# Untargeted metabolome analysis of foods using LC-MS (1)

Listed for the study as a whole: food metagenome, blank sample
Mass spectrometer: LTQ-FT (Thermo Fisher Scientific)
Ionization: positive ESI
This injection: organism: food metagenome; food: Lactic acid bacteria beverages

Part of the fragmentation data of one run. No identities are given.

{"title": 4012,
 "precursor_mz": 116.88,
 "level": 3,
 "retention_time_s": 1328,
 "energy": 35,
 "peaks": [[68.9742, 184], [70.8247, 190], [98.9372, 999]]}

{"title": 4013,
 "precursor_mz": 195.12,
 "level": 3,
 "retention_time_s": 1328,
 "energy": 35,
 "peaks": [[98.0171, 61], [125.0327, 97], [167.0434, 999]]}

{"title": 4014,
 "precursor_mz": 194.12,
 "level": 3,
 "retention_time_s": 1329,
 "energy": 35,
 "peaks": [[96.9796, 85], [124.9469, 38], [166.1352, 999], [177.1338, 37]]}

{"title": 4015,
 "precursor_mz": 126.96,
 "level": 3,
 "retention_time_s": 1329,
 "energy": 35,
 "peaks": [[70.9100, 36], [98.9598, 999], [108.9923, 51]]}

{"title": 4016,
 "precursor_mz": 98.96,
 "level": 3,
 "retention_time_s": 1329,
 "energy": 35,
 "peaks": [[70.8540, 450], [80.9240, 999]]}

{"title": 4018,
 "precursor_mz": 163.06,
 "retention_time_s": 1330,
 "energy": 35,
 "peaks": [[84.9261, 43], [96.9090, 74], [102.8864, 62], [114.8886, 71], [116.9747, 752], [126.9791, 131], [134.8741, 289], [144.9190, 999]]}

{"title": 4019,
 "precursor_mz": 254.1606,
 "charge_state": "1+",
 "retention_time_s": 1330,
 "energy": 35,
 "peaks": [[194.1782, 603], [195.1069, 999], [196.0894, 345], [220.1721, 39], [237.1485, 415], [238.1241, 211]]}

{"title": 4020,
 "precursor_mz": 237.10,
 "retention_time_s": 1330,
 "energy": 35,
 "peaks": [[147.1457, 65], [164.8978, 51], [171.0472, 34], [177.2292, 65], [190.9532, 187], [193.0051, 84], [195.1518, 52], [200.9974, 415], [209.2450, 70], [219.0702, 999]]}

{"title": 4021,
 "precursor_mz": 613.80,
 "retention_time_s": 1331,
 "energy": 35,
 "peaks": [[244.2823, 654], [351.3279, 484], [397.0133, 974], [433.0021, 423], [450.8813, 742], [455.1111, 423], [469.7527, 356], [487.9490, 387], [499.3173, 999], [514.9556, 262], [576.8824, 123]]}

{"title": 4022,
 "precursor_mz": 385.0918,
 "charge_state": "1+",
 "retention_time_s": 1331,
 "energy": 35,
 "peaks": [[240.9422, 35], [277.0157, 248], [294.9688, 523], [307.0059, 78], [318.9357, 39], [324.9737, 258], [330.9761, 60], [336.8359, 120], [349.0316, 433], [366.9696, 999]]}

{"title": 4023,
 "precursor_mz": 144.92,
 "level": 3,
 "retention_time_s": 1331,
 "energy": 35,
 "peaks": [[57.2320, 33], [84.8686, 819], [99.0183, 188], [100.9037, 31], [103.0786, 33], [103.7952, 31], [108.9579, 185], [114.9085, 231], [126.8722, 999]]}

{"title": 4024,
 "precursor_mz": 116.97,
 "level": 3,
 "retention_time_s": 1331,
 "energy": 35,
 "peaks": [[68.8459, 999], [71.0016, 201], [99.0785, 959]]}

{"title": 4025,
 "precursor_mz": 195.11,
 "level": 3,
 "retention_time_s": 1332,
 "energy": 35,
 "peaks": [[98.0190, 45], [125.0343, 93], [167.0444, 999]]}

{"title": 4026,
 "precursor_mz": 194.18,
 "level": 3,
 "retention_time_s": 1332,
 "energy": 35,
 "peaks": [[69.8297, 33], [96.9879, 46], [97.8997, 50], [166.1309, 999], [167.1254, 149]]}

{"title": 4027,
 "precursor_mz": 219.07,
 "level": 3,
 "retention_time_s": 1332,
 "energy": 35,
 "peaks": [[153.0246, 53], [162.9467, 631], [173.0004, 193], [175.2708, 172], [176.6417, 56], [177.3574, 69], [183.0244, 148], [191.1186, 999], [201.0576, 413]]}

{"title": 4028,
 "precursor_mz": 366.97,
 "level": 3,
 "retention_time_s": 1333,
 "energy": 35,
 "peaks": [[246.4572, 33], [259.1773, 30], [264.7357, 34], [277.0898, 161], [283.4155, 37], [301.1811, 155], [312.9081, 59], [318.9035, 357], [331.2193, 73], [337.0219, 291], [349.0789, 999]]}

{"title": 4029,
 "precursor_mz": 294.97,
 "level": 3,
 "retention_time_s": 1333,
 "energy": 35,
 "peaks": [[264.9995, 810], [277.0748, 999]]}

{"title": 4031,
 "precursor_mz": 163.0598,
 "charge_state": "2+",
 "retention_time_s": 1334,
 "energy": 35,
 "peaks": [[84.9707, 32], [96.9689, 62], [102.9499, 60], [114.9027, 75], [116.9677, 739], [126.8874, 101], [134.9280, 230], [144.9242, 999]]}

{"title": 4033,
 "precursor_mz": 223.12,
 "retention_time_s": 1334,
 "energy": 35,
 "peaks": [[126.9499, 44], [145.0392, 61], [158.9815, 61], [162.9891, 150], [176.9580, 666], [186.8989, 321], [195.0748, 153], [205.0954, 999], [207.0575, 60]]}

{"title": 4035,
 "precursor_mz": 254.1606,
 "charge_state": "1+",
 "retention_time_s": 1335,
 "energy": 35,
 "peaks": [[194.0914, 401], [195.0632, 999], [196.0797, 429], [212.1326, 51], [213.1896, 33], [220.1195, 34], [237.0937, 373], [238.1878, 239]]}

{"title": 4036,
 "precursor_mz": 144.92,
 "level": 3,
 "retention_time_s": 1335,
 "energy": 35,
 "peaks": [[103.0428, 205], [126.8382, 999]]}

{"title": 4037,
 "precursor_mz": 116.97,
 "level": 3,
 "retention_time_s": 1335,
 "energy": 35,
 "peaks": [[68.9710, 144], [70.7869, 190], [72.9386, 62], [98.9396, 999]]}

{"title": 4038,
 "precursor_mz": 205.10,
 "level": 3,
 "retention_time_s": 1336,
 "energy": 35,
 "peaks": [[94.8784, 130], [105.0117, 49], [133.1405, 62], [144.8814, 73], [148.9618, 140], [158.8177, 184], [162.9257, 643], [169.0645, 177], [177.0449, 999], [187.0535, 603]]}

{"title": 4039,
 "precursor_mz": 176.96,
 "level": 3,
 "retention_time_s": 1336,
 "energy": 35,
 "peaks": [[114.7883, 178], [133.2916, 164], [135.0397, 83], [149.1229, 999]]}

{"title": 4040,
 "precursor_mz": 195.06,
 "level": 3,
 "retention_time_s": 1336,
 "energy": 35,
 "peaks": [[98.0238, 41], [124.9232, 82], [167.0685, 999]]}

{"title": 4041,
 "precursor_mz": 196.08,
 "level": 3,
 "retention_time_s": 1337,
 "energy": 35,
 "peaks": [[70.1498, 42], [70.8016, 64], [124.9915, 66], [125.8151, 95], [154.0109, 54], [168.1250, 999]]}

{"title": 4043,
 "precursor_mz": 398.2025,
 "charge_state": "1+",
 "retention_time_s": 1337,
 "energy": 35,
 "peaks": [[195.1610, 155], [380.2552, 999], [381.3389, 135]]}

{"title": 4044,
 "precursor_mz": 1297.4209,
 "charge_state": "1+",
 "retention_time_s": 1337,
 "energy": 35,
 "peaks": [[1285.3604, 999]]}

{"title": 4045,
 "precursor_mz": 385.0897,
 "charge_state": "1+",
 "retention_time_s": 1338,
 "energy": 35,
 "peaks": [[259.1324, 35], [264.8293, 31], [276.9201, 220], [294.9595, 434], [304.1823, 62], [325.0417, 338], [331.1249, 56], [336.8689, 52], [348.3161, 104], [348.9337, 317], [366.9244, 999]]}

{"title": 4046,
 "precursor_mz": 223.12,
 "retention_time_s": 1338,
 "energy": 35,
 "peaks": [[96.9346, 58], [127.0357, 58], [148.9044, 40], [156.9176, 54], [158.9633, 41], [162.8441, 280], [168.9019, 58], [177.0604, 748], [178.9496, 118], [181.0733, 36], [186.8727, 247], [195.0469, 128], [204.8974, 999], [207.1402, 124]]}

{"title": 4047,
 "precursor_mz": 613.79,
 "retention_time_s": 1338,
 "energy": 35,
 "peaks": [[499.0622, 999]]}

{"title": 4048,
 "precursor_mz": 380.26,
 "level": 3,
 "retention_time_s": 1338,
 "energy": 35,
 "peaks": [[167.1786, 40], [194.2685, 42], [195.1806, 508], [222.1157, 65], [237.0161, 41], [289.1959, 36], [290.2122, 206], [292.2621, 81], [306.2301, 999], [320.3077, 283], [332.3390, 78], [336.2884, 40], [344.2202, 455], [350.2736, 96], [353.3075, 87], [362.2315, 298], [363.3033, 90]]}

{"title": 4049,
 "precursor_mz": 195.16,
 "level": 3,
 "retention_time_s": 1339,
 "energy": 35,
 "peaks": [[125.0020, 231], [152.9119, 82], [167.1332, 999]]}

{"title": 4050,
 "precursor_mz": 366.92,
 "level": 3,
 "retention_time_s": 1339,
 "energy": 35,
 "peaks": [[235.2880, 51], [253.2666, 51], [276.8933, 58], [283.1598, 34], [301.0421, 182], [307.1243, 236], [318.9870, 57], [330.9079, 135], [337.0865, 276], [338.4344, 82], [349.0609, 999]]}

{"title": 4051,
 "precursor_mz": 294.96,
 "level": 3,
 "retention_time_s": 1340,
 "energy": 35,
 "peaks": [[204.9165, 48], [211.3935, 75], [265.1832, 52], [277.0463, 999], [286.0620, 74]]}

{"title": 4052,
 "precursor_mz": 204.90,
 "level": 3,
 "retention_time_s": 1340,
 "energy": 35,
 "peaks": [[133.1013, 85], [146.9399, 75], [159.1033, 67], [161.1778, 310], [163.1163, 500], [177.0491, 999], [186.9775, 95]]}

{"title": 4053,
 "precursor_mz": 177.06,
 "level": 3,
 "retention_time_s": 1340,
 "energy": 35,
 "peaks": [[134.9562, 999], [149.0576, 513]]}

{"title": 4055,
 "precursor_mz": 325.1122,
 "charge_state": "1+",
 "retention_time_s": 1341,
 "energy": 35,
 "peaks": [[126.9651, 108], [144.8986, 138], [162.9532, 293], [181.0239, 35], [216.9885, 65], [228.9687, 52], [235.1979, 32], [241.1537, 115], [247.0825, 89], [253.0473, 109], [258.1523, 78], [258.8994, 181], [268.1876, 843], [269.2548, 556], [271.0289, 353], [288.3484, 170], [288.9533, 999], [294.9646, 72], [307.0419, 307]]}

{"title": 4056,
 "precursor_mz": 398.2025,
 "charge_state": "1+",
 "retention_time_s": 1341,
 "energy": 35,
 "peaks": [[195.1506, 152], [380.2437, 999], [381.2618, 131]]}

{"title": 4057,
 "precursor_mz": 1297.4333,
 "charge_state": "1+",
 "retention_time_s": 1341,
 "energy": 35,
 "peaks": [[991.4225, 999]]}
